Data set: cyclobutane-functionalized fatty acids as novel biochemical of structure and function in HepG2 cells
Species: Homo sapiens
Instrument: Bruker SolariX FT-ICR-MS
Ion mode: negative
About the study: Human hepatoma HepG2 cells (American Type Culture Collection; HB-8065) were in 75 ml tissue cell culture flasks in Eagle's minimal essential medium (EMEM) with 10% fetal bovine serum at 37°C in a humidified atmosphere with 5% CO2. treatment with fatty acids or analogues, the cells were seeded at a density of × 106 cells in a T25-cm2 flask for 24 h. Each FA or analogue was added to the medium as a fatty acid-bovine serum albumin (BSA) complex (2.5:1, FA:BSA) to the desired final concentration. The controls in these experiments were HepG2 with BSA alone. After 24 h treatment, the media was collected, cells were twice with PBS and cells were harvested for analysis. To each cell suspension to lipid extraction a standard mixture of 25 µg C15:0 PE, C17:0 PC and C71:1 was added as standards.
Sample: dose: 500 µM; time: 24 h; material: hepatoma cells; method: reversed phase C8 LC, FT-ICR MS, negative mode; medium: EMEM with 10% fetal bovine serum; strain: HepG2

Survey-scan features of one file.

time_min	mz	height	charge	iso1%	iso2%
45.25	223.036	5.6e4	-	-	-
45.31	804.541	8.2e4	-	-	-
45.36	833.587	1.3e5	-	-	-
45.39	1024.760	8.2e4	-	-	-
45.40	751.514	9.6e4	-	-	-
45.42	858.654	8.8e4	-	-	-
45.49	844.509	9.4e4	-	-	-
45.52	1024.760	9.1e4	-	-	-
45.55	819.526	9.1e4	-	-	-
45.61	742.522	9.6e4	-	-	-
45.64	870.523	1.0e5	-	-	-
45.70	981.097	1.4e5	-	-	-
45.70	833.588	1.3e5	-	-	-
45.72	998.746	1.1e5	-	-	-
45.72	778.530	1.1e5	-	-	-
45.75	751.514	1.2e5	-	-	-
45.75	766.519	1.0e5	-	-	-
45.79	828.084	1.1e5	-	-	-
45.81	1421.878	9.2e4	-	-	-
45.94	804.557	1.2e5	-	-	-
45.94	831.639	6.4e4	-	-	-
46.02	223.036	6.5e4	-	-	-
46.05	459.196	9.1e4	-	-	-
46.20	858.600	1.1e5	-	-	-
46.20	831.637	7.4e4	-	-	-
46.21	981.097	1.2e5	-	-	-
46.23	459.196	1.1e5	-	-	-
46.23	828.084	7.6e4	-	-	-
46.29	669.058	8.7e4	-	-	-
46.30	716.508	7.3e4	-	-	-
46.35	766.520	8.9e4	-	-	-
46.39	858.655	1.0e5	-	-	-
46.40	858.598	7.7e4	-	-	-
46.42	742.521	1.0e5	-	-	-
46.46	749.563	1.1e5	-	-	-
46.48	860.502	1.1e5	-	-	-
46.54	804.557	1.0e5	-	-	-
46.60	459.196	1.0e5	-	-	-
46.66	750.566	1.0e5	-	-	-
46.67	981.098	1.5e5	-	-	-
46.69	896.536	1.3e5	-	-	-
46.75	749.563	1.1e5	-	-	-
46.81	870.522	1.1e5	-	-	-
46.82	223.036	6.1e4	-	-	-
46.84	830.558	1.4e5	-	-	-
46.88	1427.920	1.1e5	-	-	-
46.96	1401.908	1.3e5	-	-	-
47.00	857.651	1.5e5	-	-	-
47.03	749.563	1.1e5	-	-	-
47.05	742.521	1.0e5	-	-	-
47.05	459.196	8.1e4	-	-	-
47.06	896.536	1.4e5	-	-	-
47.08	778.530	8.3e4	-	-	-
47.09	981.097	1.4e5	-	-	-
47.17	749.564	1.2e5	-	-	-
47.21	858.654	1.0e5	-	-	-
47.27	1426.912	1.6e5	-	-	-
47.27	669.057	8.2e4	-	-	-
47.33	828.083	7.8e4	-	-	-
47.35	223.036	6.0e4	-	-	-
47.44	749.564	1.0e5	-	-	-
47.50	833.588	1.4e5	-	-	-
47.50	1427.924	1.1e5	-	-	-
47.56	742.523	1.0e5	-	-	-
47.56	896.536	8.2e4	-	-	-
47.57	981.097	1.5e5	-	-	-
47.59	828.084	8.6e4	-	-	-
47.60	749.563	1.4e5	-	-	-
47.68	751.513	8.4e4	-	-	-
47.70	669.085	7.1e4	-	-	-
47.72	794.527	9.0e4	-	-	-
47.73	804.556	1.2e5	-	-	-
47.76	844.509	7.3e4	-	-	-
47.78	223.036	8.0e4	-	-	-
47.84	459.196	9.3e4	-	-	-
47.96	830.558	1.1e5	-	-	-
47.99	1454.946	1.1e5	-	-	-
48.02	742.521	7.3e4	-	-	-
48.03	874.555	1.2e5	-	-	-
48.06	804.557	9.3e4	-	-	-
48.06	845.544	7.4e4	-	-	-
48.17	1426.915	1.3e5	1	114	-
48.18	982.099	9.9e4	-	-	-
48.21	669.056	9.0e4	-	-	-
48.21	742.521	8.1e4	-	-	-
48.26	751.515	9.8e4	-	-	-
48.27	981.098	1.4e5	-	-	-
48.27	870.522	9.0e4	-	-	-
48.38	223.036	5.6e4	-	-	-
48.41	1425.910	1.3e5	-	-	-
48.45	870.522	8.3e4	-	-	-
48.51	1453.941	1.7e5	-	-	-
48.57	1400.901	1.4e5	-	-	-
48.66	896.537	1.1e5	-	-	-
48.66	805.559	7.5e4	-	-	-
48.68	669.085	7.7e4	-	-	-
48.71	223.036	6.7e4	-	-	-
48.72	858.601	1.1e5	-	-	-
48.73	808.578	1.1e5	-	-	-
48.76	981.098	1.2e5	-	-	-
